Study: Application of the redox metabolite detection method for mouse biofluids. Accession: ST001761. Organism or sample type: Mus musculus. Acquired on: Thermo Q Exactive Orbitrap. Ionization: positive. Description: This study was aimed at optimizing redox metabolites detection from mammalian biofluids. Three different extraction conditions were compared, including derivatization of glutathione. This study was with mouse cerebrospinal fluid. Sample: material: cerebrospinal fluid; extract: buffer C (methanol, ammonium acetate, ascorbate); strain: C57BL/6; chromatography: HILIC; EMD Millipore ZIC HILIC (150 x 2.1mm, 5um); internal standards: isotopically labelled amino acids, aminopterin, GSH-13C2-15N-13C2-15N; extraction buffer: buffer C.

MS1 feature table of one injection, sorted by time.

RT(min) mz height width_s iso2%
9.68 230.006 3.7e4 24 -
9.68 317.095 3.5e4 33 -
9.68 203.223 2.9e4 20 -
9.68 181.008 2.6e4 30 -
9.68 107.065 2.4e4 9 -
9.68 157.086 1.8e4 11 -
9.71 110.057 1.1e5 15 -
9.71 464.373 9.1e4 89 -
9.71 176.055 5.4e4 18 -
9.71 250.050 5.1e4 27 -
9.71 412.046 4.8e4 18 -
9.71 150.014 4.5e4 14 -
9.71 157.133 4.3e4 116 -
9.71 373.025 3.3e4 24 -
9.71 88.039 3.0e4 20 -
9.71 131.085 2.9e4 50 -
9.71 192.024 2.3e4 12 -
9.71 126.091 1.9e4 14 -
9.71 222.112 1.8e4 14 -
9.73 170.129 4.2e4 33 -
9.73 232.092 3.8e4 18 -
9.73 416.373 3.6e4 72 -
9.73 258.980 3.4e4 14 -
9.73 138.055 3.3e4 30 -
9.73 169.133 3.0e4 35 -
9.73 115.123 2.5e4 32 -
9.73 169.086 2.4e4 23 -
9.73 380.336 2.4e4 32 -
9.73 175.043 2.0e4 6 -
9.73 264.071 1.8e4 11 -
9.76 216.063 3.9e4 14 -
9.76 118.061 2.8e4 12 -
9.76 123.080 2.3e4 32 -
9.76 238.045 2.2e4 8 -
9.76 222.097 2.2e4 17 -
9.76 228.038 1.8e4 14 -
9.76 213.087 1.7e4 11 -
9.78 111.092 7.1e4 76 -
9.78 448.290 4.3e4 45 -
9.78 301.043 4.2e4 15 -
9.78 229.043 4.2e4 41 -
9.78 175.112 2.8e4 18 -
9.78 132.102 2.3e4 8 -
9.81 318.079 7.4e4 75 -
9.81 190.082 7.4e4 27 -
9.81 128.953 7.2e4 20 -
9.81 212.064 6.9e4 20 -
9.81 307.051 6.8e4 14 -
9.81 343.074 5.8e4 39 -
9.81 180.113 4.9e4 25 -
9.81 150.112 3.1e4 44 -
9.81 245.017 2.6e4 23 -
9.81 166.107 2.5e4 31 -
9.81 164.136 2.1e4 23 -
9.81 138.091 1.8e4 17 -
9.83 193.008 1.1e5 36 -
9.83 436.341 9.3e4 108 -
9.83 297.069 6.5e4 17 -
9.83 184.181 4.0e4 57 -
9.83 157.122 3.9e4 38 -
9.83 312.167 3.1e4 47 -
9.83 140.126 2.9e4 33 -
9.83 278.012 2.5e4 11 -
9.83 183.102 2.4e4 23 -
9.86 136.060 7.5e4 17 -
9.86 74.098 5.2e4 11 -
9.86 492.404 4.8e4 81 -
9.86 214.059 3.9e4 14 -
9.86 253.179 3.4e4 42 -
9.86 449.366 3.1e4 30 -
9.86 206.055 3.1e4 11 -
9.86 346.087 2.8e4 25 -
9.86 365.056 2.8e4 14 -
9.86 245.076 2.7e4 23 -
9.86 394.352 2.7e4 14 -
9.86 92.046 2.6e4 11 -
9.86 449.103 2.5e4 35 -
9.86 128.071 2.3e4 18 -
9.86 268.190 2.2e4 27 -
9.86 136.112 1.8e4 15 -
9.86 103.955 1.7e4 18 -
9.86 127.050 1.7e4 25 -
9.88 399.144 1.0e5 15 -
9.88 134.045 5.1e4 14 -
9.88 183.019 3.3e4 11 -
9.88 280.162 3.0e4 13 -
9.88 168.123 2.9e4 35 -
9.88 186.185 2.8e4 35 -
9.88 293.989 2.8e4 17 -
9.88 262.050 2.6e4 9 -
9.88 686.200 2.4e4 8 -
9.88 332.005 2.3e4 23 -
9.88 198.112 2.3e4 15 -
9.88 374.062 2.0e4 8 -
9.88 193.159 1.9e4 15 -
9.91 261.071 4.9e4 16 -
9.91 113.071 4.5e4 19 -
9.91 82.014 3.5e4 52 -
9.91 172.072 3.4e4 36 -
9.91 200.164 2.8e4 51 -
9.91 236.014 2.6e4 14 -
9.91 79.021 1.8e4 11 -
9.91 118.065 1.7e4 16 -
9.93 315.079 8.0e4 39 -
9.93 173.021 6.4e4 15 -
9.93 600.518 3.0e4 20 -
9.93 240.142 2.9e4 26 -
9.93 121.040 2.8e4 36 -
9.93 203.183 2.5e4 46 -
9.93 115.087 2.4e4 6 -
9.93 444.989 2.4e4 28 -
9.93 429.124 2.0e4 8 -
9.93 237.169 2.0e4 16 -
9.93 535.264 2.0e4 12 -
9.93 163.112 1.8e4 11 -
9.93 708.486 1.8e4 12 -
9.96 473.189 1.2e5 13 -
9.96 195.003 6.2e4 13 -
9.96 332.998 2.9e4 31 -
9.96 125.107 2.8e4 37 -
9.96 226.097 2.7e4 41 -
9.96 114.055 2.4e4 14 -
9.96 141.066 2.2e4 24 -
9.96 665.014 2.1e4 9 -
9.96 421.108 1.7e4 13 -
9.98 302.098 3.5e4 39 -
9.98 386.080 3.2e4 18 -
9.98 488.300 2.8e4 34 -
9.98 276.090 2.8e4 25 -
9.98 190.050 2.8e4 35 -
9.98 321.064 2.6e4 13 -
9.98 362.015 2.2e4 7 -
9.98 176.001 2.1e4 11 -
9.98 203.143 2.0e4 13 -
10.01 182.165 4.2e4 104 -
10.01 208.191 3.4e4 45 -
10.01 408.272 2.8e4 37 -
10.01 580.322 2.5e4 31 -
10.01 249.144 2.3e4 9 -
10.01 127.112 2.2e4 30 -
10.05 144.987 1.2e5 43 -
10.05 342.043 9.6e4 20 -
10.05 223.119 7.3e4 16 -
10.05 382.989 6.6e4 35 -
10.05 367.011 6.2e4 33 -
10.05 323.108 4.0e4 29 -
10.05 421.321 3.6e4 60 -
10.05 177.087 3.4e4 34 -
10.05 683.025 3.2e4 29 -
10.05 661.031 3.0e4 10 -
10.05 407.016 2.8e4 17 -
10.05 360.101 2.6e4 13 -
10.05 263.111 2.5e4 11 -
10.05 252.159 2.3e4 9 -
10.05 141.139 2.2e4 29 -
10.05 701.034 2.1e4 15 -
10.08 235.056 8.0e4 39 -
10.08 251.033 7.2e4 38 -
10.08 401.000 6.3e4 30 -
10.08 463.000 4.9e4 29 -
10.08 210.196 4.4e4 60 -
10.08 269.044 4.2e4 40 -
10.08 423.008 4.1e4 25 -
10.08 487.028 3.4e4 17 -
10.08 272.007 2.6e4 26 -
10.08 123.117 2.6e4 10 -
10.08 139.075 2.5e4 11 -
10.08 274.040 2.1e4 10 -
10.12 216.014 8.4e4 13 -
10.12 234.025 8.2e4 13 -
10.12 292.113 6.7e4 35 -
10.12 298.100 5.8e4 13 -
10.12 270.982 5.8e4 27 -
10.12 459.029 5.1e4 23 -
10.12 481.011 4.8e4 21 -
10.12 110.071 4.5e4 16 -
10.12 167.068 4.4e4 17 -
10.12 189.050 4.3e4 43 -
10.12 337.000 4.1e4 23 -
10.12 228.018 3.9e4 41 -
10.12 358.980 3.8e4 52 -
10.12 256.102 3.8e4 11 -
10.12 270.044 3.7e4 20 -
10.12 224.076 3.3e4 9 -
10.12 155.118 3.1e4 49 -
10.12 215.016 3.1e4 9 -
10.12 102.091 2.8e4 26 -
10.12 430.108 2.7e4 24 -
10.12 342.997 2.4e4 18 -
10.12 190.050 2.1e4 9 -
10.15 273.119 7.3e4 20 -
10.15 166.063 5.9e4 13 -
10.15 211.019 3.8e4 44 -
10.15 342.090 3.2e4 11 -
10.15 258.060 3.1e4 36 -
10.15 397.028 2.2e4 22 -
10.19 256.030 6.3e4 30 -
10.19 441.018 6.3e4 23 -
10.19 385.022 6.2e4 25 -
10.19 176.067 4.3e4 13 -
10.19 210.007 3.1e4 34 -
10.19 107.070 3.0e4 9 -
10.19 369.428 2.8e4 11 -
10.19 452.122 2.7e4 13 -
10.19 286.055 2.6e4 13 -
10.23 278.087 8.2e4 48 -
10.23 113.107 8.0e4 117 -
10.23 188.053 7.6e4 25 -
10.23 338.119 6.9e4 39 -
10.23 166.079 6.7e4 11 -
10.23 265.102 6.2e4 39 -
10.23 351.043 5.9e4 13 -
10.23 319.077 4.6e4 24 -
10.23 580.321 2.7e4 9 -
10.23 260.076 2.5e4 20 -
10.23 240.142 2.4e4 11 -
10.23 365.069 1.7e4 11 -
10.26 284.196 9.0e4 67 -
10.26 407.269 8.7e4 114 -
10.26 304.066 8.3e4 28 -
10.26 342.139 6.5e4 9 -
10.26 277.102 3.4e4 9 -
10.26 381.051 3.3e4 18 -
10.26 438.378 3.0e4 28 -
10.26 123.080 2.9e4 11 -
10.26 178.123 2.7e4 9 -
10.26 117.102 2.6e4 9 -
10.26 350.326 2.5e4 31 -
10.26 168.123 2.4e4 13 -
10.26 176.001 2.2e4 9 -
10.26 343.074 2.1e4 13 -
10.26 361.365 1.9e4 20 -
10.26 154.086 1.9e4 11 -
10.26 198.014 1.7e4 11 -
10.30 231.011 1.2e5 15 -
10.30 231.097 1.0e5 26 -
10.30 572.488 9.3e4 64 -
10.30 576.409 5.1e4 24 -
10.30 664.461 4.2e4 18 -
10.30 473.101 3.6e4 20 -
10.30 615.227 3.4e4 13 -
10.30 178.035 3.2e4 18 -
10.30 457.013 3.1e4 9 -
10.30 274.055 3.1e4 15 -
10.30 262.103 3.1e4 13 -
10.30 120.044 2.5e4 37 -
10.30 121.040 2.3e4 9 -
10.30 229.043 2.0e4 11 -
10.34 366.040 4.1e4 43 -
10.34 253.066 3.2e4 42 -
10.34 435.300 3.0e4 11 -
10.34 186.149 2.4e4 13 -
10.34 560.134 2.3e4 13 -
10.34 109.101 2.3e4 9 -
10.37 291.082 8.7e4 15 -
10.37 236.124 7.5e4 20 -
10.37 229.022 3.2e4 22 -
10.37 136.062 2.9e4 22 -
10.37 371.036 2.2e4 9 -
10.41 349.054 5.9e4 11 -
10.41 241.031 5.5e4 13 -
10.41 248.042 4.5e4 13 -
10.41 149.071 4.4e4 31 -
10.41 350.090 2.8e4 18 -
10.41 229.235 2.6e4 35 -
10.41 445.119 2.4e4 9 -
10.41 148.025 2.4e4 20 -
10.41 138.055 2.3e4 39 -
10.41 164.103 2.2e4 20 -
10.41 131.034 2.2e4 9 -
10.41 273.022 1.9e4 9 -
10.45 411.061 4.4e4 26 -
10.45 82.014 4.2e4 33 -
10.45 476.394 3.4e4 37 -
10.45 287.001 3.3e4 11 -
10.45 179.064 3.3e4 13 -
10.45 278.012 2.8e4 13 -
10.45 293.009 2.8e4 9 -
10.45 383.093 2.7e4 11 -
10.45 173.154 2.6e4 37 -
10.45 415.211 2.5e4 28 -
10.45 223.063 2.4e4 18 -
10.45 293.989 2.4e4 18 -
10.45 118.068 2.1e4 11 -
10.45 137.096 1.7e4 9 -
10.48 196.980 6.9e4 18 -
10.48 412.046 6.8e4 22 -
10.48 436.991 3.0e4 9 -
10.48 312.167 3.0e4 13 -
10.48 173.165 2.8e4 55 -
10.48 172.024 2.8e4 13 -
10.48 237.196 2.2e4 20 -
10.48 322.295 2.2e4 18 -
10.48 124.041 2.0e4 18 -
10.48 178.123 2.0e4 9 -
10.48 280.162 1.9e4 13 -
10.52 222.982 6.6e4 15 -
10.52 448.290 3.6e4 35 -
10.52 214.180 3.2e4 33 -
10.52 293.084 2.9e4 11 -
10.52 123.080 2.9e4 15 -
10.52 128.034 2.9e4 22 -
10.52 149.060 2.9e4 18 -
10.52 308.279 2.9e4 11 -
10.52 186.185 2.9e4 20 -
10.52 107.070 2.7e4 26 -
10.52 424.362 2.4e4 9 -
10.52 240.142 2.3e4 9 -
10.56 150.998 1.1e5 15 -
10.56 221.003 5.7e4 15 -
10.56 351.075 5.6e4 26 -
10.56 220.177 2.8e4 22 -
10.56 127.112 2.7e4 15 -
10.56 131.086 2.3e4 20 -
10.56 136.950 2.2e4 11 -
10.56 167.154 2.0e4 13 -
10.56 175.112 1.8e4 15 -
10.59 142.026 6.2e4 18 -
10.59 391.067 4.9e4 31 -
10.59 164.008 3.7e4 13 -
10.59 413.017 3.6e4 13 -
10.59 386.080 3.2e4 26 -
10.59 139.075 2.5e4 15 -
10.59 314.050 2.4e4 9 -
10.63 685.201 3.1e4 28 -
10.63 100.024 2.6e4 22 -
10.63 144.927 2.6e4 11 -
10.63 252.123 1.9e4 9 -
10.63 180.159 1.7e4 15 -
10.67 274.974 1.1e5 13 -
10.67 385.028 5.6e4 15 -
10.67 526.430 2.0e4 9 -
10.67 251.047 1.9e4 11 -
10.70 346.087 8.7e4 33 -
10.70 309.984 5.2e4 11 -
10.70 294.007 4.1e4 11 -
10.70 335.073 3.8e4 15 -
10.70 280.104 3.5e4 68 -
10.70 612.181 2.9e4 37 -
10.70 179.064 2.9e4 31 -
10.70 327.252 2.4e4 26 -
10.70 127.075 2.2e4 13 -
10.70 186.185 2.1e4 15 -
10.70 79.021 2.1e4 17 -
10.74 504.979 9.3e4 48 -
10.74 370.038 5.0e4 13 -
10.74 392.129 4.8e4 9 -
10.74 728.965 4.7e4 42 -
10.74 368.101 4.7e4 33 -
10.74 445.119 3.4e4 13 -
10.74 531.156 3.3e4 20 -
10.74 180.110 2.1e4 13 -
10.74 169.133 1.9e4 18 -
10.77 517.130 8.3e4 20 -
10.77 362.069 4.8e4 24 -
10.77 349.123 4.2e4 11 -
10.77 169.122 4.2e4 39 -
10.77 338.071 4.1e4 22 -
10.77 326.048 4.1e4 20 -
10.77 498.960 3.7e4 11 -
10.77 258.060 3.2e4 13 -
10.77 329.029 3.1e4 28 -
10.77 734.979 2.9e4 15 -
10.77 276.071 2.7e4 24 -
10.77 173.056 2.6e4 17 -
10.77 239.066 2.6e4 13 -
10.77 189.148 2.6e4 28 -
10.77 144.102 2.6e4 13 -
10.77 268.190 2.0e4 11 -
10.81 359.069 9.0e4 35 -
10.81 162.998 8.9e4 48 -
10.81 261.071 7.8e4 15 -
10.81 233.113 7.8e4 15 -
10.81 360.053 4.9e4 15 -
10.81 456.001 3.8e4 22 -
10.81 451.119 3.2e4 20 -
10.81 482.404 3.1e4 39 -
10.81 182.012 2.6e4 13 -
10.81 160.120 2.5e4 26 -
10.81 312.167 2.3e4 15 -
10.81 203.143 2.2e4 9 -
10.81 122.096 2.0e4 9 -
10.81 131.085 2.0e4 9 -
10.85 216.018 1.0e5 46 -
10.85 304.066 8.9e4 17 -
10.85 260.076 6.7e4 24 -
10.85 475.083 6.1e4 17 -
10.85 430.108 3.6e4 22 -
10.85 263.087 3.3e4 13 -
10.85 200.164 2.8e4 37 -
10.85 209.077 2.3e4 20 -
10.85 215.164 2.0e4 20 -
10.88 231.097 8.8e4 9 -
10.88 278.086 7.3e4 9 -
10.88 691.005 5.6e4 22 -
10.88 90.091 5.2e4 37 -
10.88 165.051 4.6e4 37 -
10.88 174.992 4.5e4 66 -
10.88 366.113 4.4e4 13 -
10.88 250.092 4.1e4 15 -
